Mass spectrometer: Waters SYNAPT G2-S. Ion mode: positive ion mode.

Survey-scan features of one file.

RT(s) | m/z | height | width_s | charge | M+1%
758 | 115.967 | 6.9e2 | 13 | - | -
760 | 182.707 | 2.0e3 | 17 | - | -
760 | 115.802 | 1.9e3 | 13 | - | -
760 | 115.737 | 1.9e3 | 15 | - | -
760 | 115.862 | 1.9e3 | 14 | 3 | 32
760 | 115.824 | 1.5e3 | 10 | - | -
760 | 180.491 | 1.5e3 | 9 | - | -
760 | 182.698 | 1.4e3 | 22 | - | -
760 | 114.118 | 1.4e3 | 8 | - | -
760 | 182.630 | 1.4e3 | 17 | - | -
760 | 182.837 | 1.4e3 | 13 | - | -
760 | 115.626 | 1.4e3 | 13 | - | -
760 | 114.057 | 1.3e3 | 9 | - | -
760 | 182.662 | 1.3e3 | 8 | - | -
760 | 114.004 | 1.3e3 | 13 | - | -
760 | 182.597 | 1.3e3 | 12 | - | -
760 | 115.962 | 1.2e3 | 16 | - | -
760 | 114.154 | 1.2e3 | 13 | - | -
760 | 182.075 | 1.1e3 | 7 | - | -
760 | 180.428 | 1.1e3 | 6 | - | -
760 | 114.025 | 9.2e2 | 12 | - | -
760 | 182.443 | 9.0e2 | 13 | - | -
760 | 116.622 | 8.5e2 | 7 | - | -
760 | 114.203 | 7.0e2 | 18 | - | -
761 | 114.089 | 2.1e3 | 7 | - | -
761 | 182.686 | 1.8e3 | 9 | - | -
761 | 115.619 | 1.6e3 | 14 | - | -
761 | 115.858 | 1.5e3 | 8 | - | -
761 | 182.546 | 1.5e3 | 16 | - | -
761 | 114.014 | 1.4e3 | 11 | - | -
761 | 115.606 | 1.3e3 | 24 | - | -
761 | 114.051 | 1.3e3 | 16 | - | -
761 | 113.983 | 1.2e3 | 9 | - | -
761 | 180.379 | 1.1e3 | 13 | - | -
761 | 180.655 | 1.0e3 | 8 | - | -
761 | 114.190 | 1.0e3 | 9 | - | -
761 | 115.938 | 8.9e2 | 18 | - | -
761 | 180.412 | 8.0e2 | 9 | - | -
761 | 113.949 | 7.4e2 | 7 | - | -
762 | 115.814 | 2.1e3 | 22 | - | -
762 | 114.068 | 2.0e3 | 11 | - | -
762 | 114.097 | 1.4e3 | 14 | - | -
762 | 182.550 | 1.4e3 | 7 | - | -
762 | 118.410 | 1.3e3 | 12 | - | -
762 | 180.473 | 1.2e3 | 8 | - | -
762 | 180.452 | 1.2e3 | 8 | - | -
762 | 114.038 | 1.2e3 | 11 | - | -
762 | 180.563 | 9.8e2 | 12 | - | -
762 | 182.019 | 9.6e2 | 9 | - | -
762 | 114.127 | 8.6e2 | 10 | - | -
762 | 182.588 | 8.0e2 | 10 | - | -
762 | 180.575 | 8.0e2 | 7 | - | -
762 | 180.386 | 8.0e2 | 9 | - | -
762 | 115.270 | 7.8e2 | 16 | - | -
762 | 182.949 | 6.7e2 | 19 | - | -
763 | 115.810 | 1.8e3 | 18 | - | -
763 | 114.131 | 1.5e3 | 13 | - | -
763 | 180.435 | 1.0e3 | 20 | - | -
763 | 114.122 | 1.0e3 | 14 | - | -
763 | 180.504 | 9.0e2 | 6 | - | -
763 | 116.656 | 8.9e2 | 11 | - | -
763 | 115.216 | 8.8e2 | 11 | - | -
763 | 113.957 | 8.3e2 | 9 | - | -
763 | 115.569 | 8.1e2 | 9 | - | -
763 | 182.472 | 7.9e2 | 14 | - | -
763 | 114.220 | 7.7e2 | 10 | - | -
763 | 113.991 | 7.3e2 | 9 | - | -
764 | 114.043 | 1.9e3 | 13 | - | -
764 | 114.076 | 1.2e3 | 11 | - | -
764 | 114.113 | 1.2e3 | 17 | - | -
764 | 180.487 | 1.1e3 | 12 | - | -
764 | 180.461 | 8.9e2 | 10 | - | -
764 | 115.597 | 8.3e2 | 24 | - | -
764 | 180.393 | 8.0e2 | 7 | - | -
764 | 180.545 | 7.4e2 | 9 | - | -
764 | 114.197 | 7.4e2 | 13 | - | -
764 | 115.476 | 7.2e2 | 17 | - | -
765 | 115.804 | 1.6e3 | 20 | - | -
765 | 115.756 | 1.0e3 | 7 | - | -
765 | 114.175 | 1.0e3 | 11 | - | -
765 | 114.149 | 9.7e2 | 21 | - | -
765 | 116.681 | 9.4e2 | 10 | - | -
765 | 114.137 | 9.4e2 | 23 | - | -
766 | 115.623 | 9.5e2 | 4 | - | -
766 | 180.532 | 8.8e2 | 14 | - | -
766 | 115.381 | 7.9e2 | 23 | - | -
767 | 114.085 | 9.6e2 | 15 | - | -
768 | 115.697 | 1.6e3 | 6 | - | -
768 | 182.741 | 8.2e2 | 4 | - | -
768 | 182.527 | 7.3e2 | 8 | - | -
769 | 115.790 | 1.3e3 | 19 | - | -
769 | 115.631 | 1.3e3 | 11 | - | -
769 | 182.517 | 8.2e2 | 11 | - | -
770 | 115.918 | 1.2e3 | 8 | - | -
770 | 638.293 | 9.9e2 | 39 | - | -
770 | 115.438 | 8.4e2 | 17 | - | -
770 | 115.427 | 7.4e2 | 17 | - | -
771 | 182.615 | 9.3e2 | 28 | - | -
771 | 115.304 | 8.9e2 | 15 | - | -
771 | 115.914 | 8.1e2 | 9 | - | -
771 | 833.238 | 7.9e2 | 11 | - | -
771 | 259.115 | 7.7e2 | 56 | - | -
771 | 182.783 | 7.6e2 | 10 | - | -
772 | 115.260 | 1.2e3 | 5 | - | -
772 | 115.820 | 1.0e3 | 12 | - | -
772 | 182.609 | 9.4e2 | 13 | - | -
773 | 114.102 | 9.5e2 | 13 | - | -
773 | 115.610 | 8.1e2 | 12 | - | -
774 | 115.772 | 1.3e3 | 6 | - | -
774 | 116.280 | 9.1e2 | 14 | - | -
774 | 182.724 | 7.5e2 | 8 | - | -
774 | 116.665 | 6.7e2 | 7 | - | -
776 | 115.778 | 1.0e3 | 8 | - | -
776 | 115.842 | 9.7e2 | 15 | - | -
776 | 115.365 | 8.5e2 | 22 | - | -
776 | 449.196 | 8.3e2 | 34 | - | -
776 | 182.843 | 7.6e2 | 16 | - | -
777 | 182.649 | 1.1e3 | 8 | - | -
777 | 114.071 | 9.9e2 | 11 | - | -
777 | 115.828 | 8.8e2 | 21 | - | -
777 | 114.127 | 7.1e2 | 20 | - | -
777 | 115.227 | 7.0e2 | 11 | - | -
777 | 115.636 | 6.8e2 | 8 | - | -
778 | 115.739 | 1.2e3 | 15 | - | -
778 | 115.264 | 8.1e2 | 6 | - | -
778 | 115.291 | 8.0e2 | 7 | - | -
779 | 115.756 | 1.1e3 | 12 | - | -
779 | 182.188 | 9.7e2 | 18 | - | -
779 | 114.143 | 7.2e2 | 16 | - | -
779 | 114.059 | 7.2e2 | 17 | - | -
779 | 114.172 | 6.9e2 | 4 | - | -
780 | 115.783 | 1.7e3 | 16 | - | -
781 | 120.628 | 1.0e3 | 7 | - | -
781 | 182.835 | 7.9e2 | 6 | - | -
781 | 182.588 | 6.9e2 | 8 | - | -
782 | 115.717 | 1.2e3 | 13 | - | -
782 | 115.653 | 1.1e3 | 5 | - | -
782 | 182.574 | 7.5e2 | 15 | - | -
782 | 115.375 | 7.5e2 | 13 | - | -
782 | 115.648 | 7.2e2 | 8 | - | -
782 | 115.580 | 7.0e2 | 7 | - | -
783 | 115.860 | 1.0e3 | 7 | - | -
783 | 115.721 | 9.2e2 | 18 | - | -
783 | 363.160 | 7.1e2 | 36 | - | -
783 | 182.663 | 7.0e2 | 6 | - | -
783 | 182.688 | 6.8e2 | 8 | - | -
784 | 115.818 | 1.3e3 | 11 | - | -
784 | 115.390 | 8.4e2 | 6 | - | -
784 | 182.603 | 7.5e2 | 17 | - | -
785 | 115.295 | 9.3e2 | 10 | - | -
785 | 114.041 | 8.6e2 | 8 | - | -
785 | 115.931 | 6.8e2 | 18 | - | -
786 | 115.751 | 9.7e2 | 16 | - | -
786 | 115.851 | 9.6e2 | 18 | - | -
787 | 115.840 | 1.2e3 | 11 | - | -
788 | 115.689 | 1.0e3 | 17 | - | -
788 | 115.831 | 7.4e2 | 17 | - | -
788 | 182.764 | 6.7e2 | 13 | - | -
789 | 115.662 | 9.8e2 | 21 | - | -
789 | 115.744 | 9.1e2 | 17 | - | -
789 | 115.235 | 9.0e2 | 22 | - | -
789 | 115.625 | 7.9e2 | 7 | - | -
790 | 115.708 | 1.5e3 | 9 | - | -
790 | 659.222 | 9.4e2 | 28 | - | -
792 | 115.798 | 1.0e3 | 5 | - | -
792 | 182.541 | 8.5e2 | 9 | - | -
792 | 115.370 | 7.5e2 | 7 | - | -
797 | 182.717 | 8.2e2 | 9 | - | -
799 | 182.677 | 8.5e2 | 6 | - | -
800 | 182.844 | 6.7e2 | 13 | - | -
802 | 115.771 | 8.2e2 | 15 | - | -
803 | 115.764 | 7.6e2 | 6 | - | -
805 | 115.704 | 6.9e2 | 16 | - | -
806 | 115.730 | 7.6e2 | 11 | - | -
806 | 182.715 | 6.8e2 | 15 | - | -
809 | 643.248 | 8.2e2 | 36 | - | -
811 | 115.739 | 9.7e2 | 9 | - | -
811 | 182.587 | 6.8e2 | 12 | - | -
812 | 115.676 | 6.9e2 | 18 | - | -
812 | 182.663 | 6.8e2 | 15 | - | -
813 | 115.752 | 7.5e2 | 5 | - | -
814 | 810.365 | 9.6e2 | 24 | - | -
814 | 115.720 | 7.1e2 | 17 | - | -
815 | 115.398 | 1.0e3 | 6 | - | -
815 | 115.632 | 7.4e2 | 16 | - | -
816 | 115.787 | 8.2e2 | 13 | - | -
819 | 487.151 | 1.4e3 | 35 | 1 | 23
819 | 557.213 | 1.0e3 | 29 | - | -
819 | 831.292 | 7.1e2 | 15 | - | -
821 | 401.115 | 2.2e3 | 45 | - | -
821 | 385.142 | 1.8e3 | 31 | 1 | 25
823 | 573.187 | 1.1e3 | 24 | - | -
823 | 115.727 | 7.4e2 | 5 | - | -
823 | 359.120 | 6.8e2 | 30 | - | -
824 | 375.093 | 8.4e2 | 35 | - | -
830 | 297.141 | 1.2e4 | 41 | 1 | 18
832 | 835.232 | 2.0e3 | 3 | - | -
833 | 136.060 | 2.2e3 | 22 | - | -
833 | 226.105 | 1.2e3 | 42 | 1 | 12
840 | 758.211 | 2.5e4 | 16 | 1 | 66
843 | 459.469 | 1.7e3 | 24 | - | -
844 | 832.229 | 3.1e4 | 14 | 1 | 78
844 | 487.500 | 2.0e3 | 18 | - | -
848 | 514.527 | 1.2e4 | 25 | 1 | 39
851 | 542.558 | 6.8e2 | 14 | - | -
854 | 341.013 | 1.7e3 | 40 | - | -
854 | 429.083 | 9.3e2 | 45 | 1 | 42
854 | 423.191 | 6.9e2 | 16 | - | -
859 | 355.065 | 2.5e3 | 179 | - | -
860 | 326.961 | 9.1e2 | 25 | - | -
862 | 356.066 | 9.1e2 | 45 | - | -
863 | 570.589 | 1.5e3 | 31 | 1 | 49
865 | 817.655 | 7.2e2 | 22 | - | -
865 | 503.101 | 7.1e2 | 34 | - | -
866 | 281.048 | 2.0e3 | 108 | 1 | 31
866 | 415.031 | 1.3e3 | 59 | - | -
866 | 207.030 | 7.2e2 | 26 | - | -
866 | 808.727 | 6.8e2 | 20 | 1 | 36
868 | 688.185 | 7.4e2 | 14 | - | -
869 | 796.728 | 7.8e2 | 22 | - | -
869 | 794.711 | 6.9e2 | 23 | 1 | 51
869 | 822.737 | 6.8e2 | 11 | - | -
869 | 848.760 | 6.7e2 | 27 | - | -
870 | 810.743 | 7.9e2 | 25 | - | -
874 | 522.590 | 1.5e3 | 35 | 1 | 36
875 | 822.750 | 9.0e2 | 15 | 1 | 53
878 | 552.626 | 8.3e2 | 12 | - | -
883 | 266.996 | 9.2e2 | 44 | - | -
887 | 665.574 | 8.1e2 | 64 | - | -
891 | 550.621 | 1.1e4 | 48 | 1 | 42
894 | 688.191 | 1.7e3 | 29 | - | -
896 | 265.113 | 6.8e2 | 48 | - | -
898 | 614.180 | 6.7e2 | 10 | - | -
900 | 538.156 | 1.0e3 | 33 | - | -
903 | 423.193 | 1.2e3 | 81 | - | -
905 | 326.374 | 8.9e2 | 64 | - | -
915 | 536.158 | 2.6e3 | 236 | - | -
917 | 516.534 | 7.5e2 | 23 | - | -
918 | 836.228 | 1.4e3 | 29 | - | -
919 | 339.369 | 6.7e2 | 29 | - | -
923 | 836.223 | 1.4e3 | 9 | - | -
924 | 169.132 | 7.1e2 | 74 | - | -
932 | 516.537 | 7.1e2 | 5 | - | -
933 | 836.226 | 1.6e3 | 28 | - | -
935 | 614.173 | 7.6e2 | 67 | - | -
942 | 402.405 | 7.3e2 | 16 | - | -
953 | 688.191 | 1.7e3 | 150 | - | -
953 | 194.152 | 7.8e2 | 26 | - | -
958 | 781.138 | 6.8e2 | 43 | - | -
959 | 279.090 | 8.6e2 | 82 | - | -
960 | 285.331 | 8.7e2 | 80 | - | -
962 | 836.228 | 1.4e3 | 69 | - | -
963 | 124.085 | 7.5e2 | 34 | - | -
967 | 685.195 | 1.0e4 | 226 | - | -
967 | 612.175 | 4.3e3 | 236 | 1 | 41
968 | 687.193 | 3.6e3 | 191 | - | -
969 | 226.178 | 7.1e2 | 32 | - | -
971 | 326.374 | 9.7e2 | 186 | 1 | 36
973 | 281.087 | 1.1e3 | 136 | 1 | 18
973 | 799.238 | 7.1e2 | 42 | - | -
975 | 684.194 | 1.6e4 | 211 | - | -
975 | 169.132 | 8.1e2 | 45 | - | -
976 | 686.193 | 8.1e3 | 218 | - | -
976 | 537.159 | 1.4e3 | 219 | - | -
976 | 779.145 | 1.0e3 | 6 | - | -
976 | 130.158 | 9.0e2 | 120 | - | -
984 | 538.156 | 1.1e3 | 119 | - | -
988 | 279.090 | 8.0e2 | 46 | - | -
995 | 230.245 | 9.5e2 | 122 | - | -
1000 | 613.175 | 1.9e3 | 93 | - | -
1004 | 610.176 | 1.0e4 | 243 | 1 | 61
1004 | 762.223 | 7.2e2 | 11 | - | -
1006 | 614.173 | 9.0e2 | 60 | 1 | 35
1009 | 124.086 | 7.1e2 | 52 | - | -
1010 | 781.139 | 1.1e3 | 34 | - | -
1026 | 285.333 | 7.0e2 | 5 | - | -
1027 | 631.106 | 7.3e2 | 22 | - | -
1044 | 139.913 | 7.5e2 | 22 | - | -
1055 | 782.140 | 7.6e2 | 4 | - | -
1062 | 800.239 | 1.9e3 | 74 | - | -
1067 | 799.237 | 2.5e3 | 38 | - | -
1070 | 801.237 | 1.5e3 | 86 | - | -
1070 | 178.871 | 7.0e2 | 35 | - | -
1075 | 802.236 | 8.4e2 | 51 | 1 | 62
1076 | 613.166 | 6.7e2 | 13 | - | -
1079 | 160.900 | 9.1e2 | 56 | - | -
1084 | 176.873 | 2.4e3 | 58 | - | -
1084 | 631.105 | 1.3e3 | 72 | - | -
1084 | 633.104 | 6.7e2 | 52 | - | -
1085 | 708.126 | 7.8e2 | 9 | - | -
1086 | 706.123 | 1.9e3 | 67 | - | -
1088 | 112.894 | 1.3e3 | 99 | - | -
1089 | 707.121 | 1.8e3 | 38 | 1 | 51
1092 | 705.123 | 2.9e3 | 73 | - | -
1095 | 632.103 | 7.3e2 | 7 | - | -
1100 | 780.141 | 2.1e3 | 71 | - | -
1100 | 781.140 | 1.9e3 | 61 | - | -
1103 | 632.108 | 7.7e2 | 5 | - | -
1107 | 782.139 | 9.8e2 | 56 | 1 | 58
1114 | 779.141 | 2.8e3 | 76 | - | -
1115 | 707.122 | 1.8e3 | 32 | - | -
1117 | 439.167 | 1.0e3 | 29 | - | -
1117 | 294.926 | 6.8e2 | 28 | - | -
1130 | 708.124 | 7.9e2 | 26 | - | -
1141 | 762.218 | 7.1e2 | 5 | - | -
1145 | 836.229 | 8.0e2 | 33 | - | -
1147 | 126.021 | 9.7e2 | 48 | - | -
1147 | 285.332 | 8.1e2 | 13 | - | -
1164 | 240.984 | 6.9e3 | 56 | - | -
1164 | 143.029 | 1.7e3 | 90 | - | -
1164 | 414.949 | 1.3e3 | 20 | - | -
1164 | 230.245 | 9.2e2 | 14 | - | -
1164 | 214.952 | 9.1e2 | 28 | - | -
1164 | 144.031 | 7.4e2 | 56 | - | -
1164 | 836.223 | 7.2e2 | 10 | - | -
1164 | 398.971 | 6.6e2 | 41 | - | -
1165 | 256.962 | 1.4e4 | 100 | - | -
1165 | 125.024 | 9.4e2 | 46 | - | -
1166 | 338.964 | 1.7e3 | 81 | 1 | 11
1166 | 242.982 | 1.4e3 | 26 | - | -
1167 | 225.007 | 9.4e2 | 51 | - | -
1168 | 140.000 | 4.2e3 | 113 | 1 | 7
1168 | 158.011 | 2.7e3 | 33 | - | -
1168 | 322.986 | 7.4e2 | 52 | - | -
1169 | 241.986 | 1.7e3 | 24 | - | -
1169 | 102.967 | 9.4e2 | 12 | - | -
1170 | 835.230 | 1.6e3 | 72 | - | -
1174 | 142.033 | 2.8e3 | 78 | - | -
1175 | 158.011 | 2.8e3 | 9 | - | -
1175 | 125.024 | 1.0e3 | 19 | - | -
1175 | 802.238 | 7.0e2 | 46 | 1 | 43
1176 | 257.965 | 1.2e3 | 39 | - | -
1189 | 159.006 | 2.1e3 | 95 | - | -
1192 | 688.195 | 9.3e2 | 11 | - | -
1199 | 613.175 | 9.8e2 | 37 | - | -
1201 | 326.375 | 8.5e2 | 86 | - | -
1211 | 516.536 | 6.9e2 | 32 | - | -
1220 | 781.140 | 1.0e3 | 89 | - | -
1234 | 801.249 | 7.0e2 | 14 | - | -
1245 | 781.147 | 7.3e2 | 9 | - | -
1266 | 801.237 | 1.2e3 | 45 | - | -
1269 | 762.203 | 7.5e2 | 13 | - | -
1270 | 707.122 | 8.9e2 | 72 | - | -
1282 | 835.235 | 1.3e3 | 10 | - | -
1286 | 802.234 | 6.7e2 | 55 | - | -
1289 | 836.228 | 8.0e2 | 28 | - | -
1301 | 802.237 | 6.7e2 | 12 | - | -
1310 | 785.221 | 6.8e2 | 30 | - | -
1316 | 762.205 | 9.8e2 | 23 | - | -
1322 | 780.139 | 9.6e2 | 29 | - | -
1326 | 536.160 | 1.1e3 | 11 | - | -
1357 | 688.190 | 9.8e2 | 28 | 1 | 34
1358 | 835.232 | 1.2e3 | 13 | - | -
1362 | 800.233 | 1.4e3 | 7 | - | -
1408 | 761.213 | 1.5e3 | 5 | - | -
1432 | 835.228 | 1.4e3 | 85 | - | -
1442 | 801.236 | 1.3e3 | 88 | 1 | 52
1442 | 781.146 | 9.2e2 | 10 | - | -
1458 | 761.212 | 1.5e3 | 10 | - | -
1491 | 125.024 | 9.0e2 | 20 | - | -
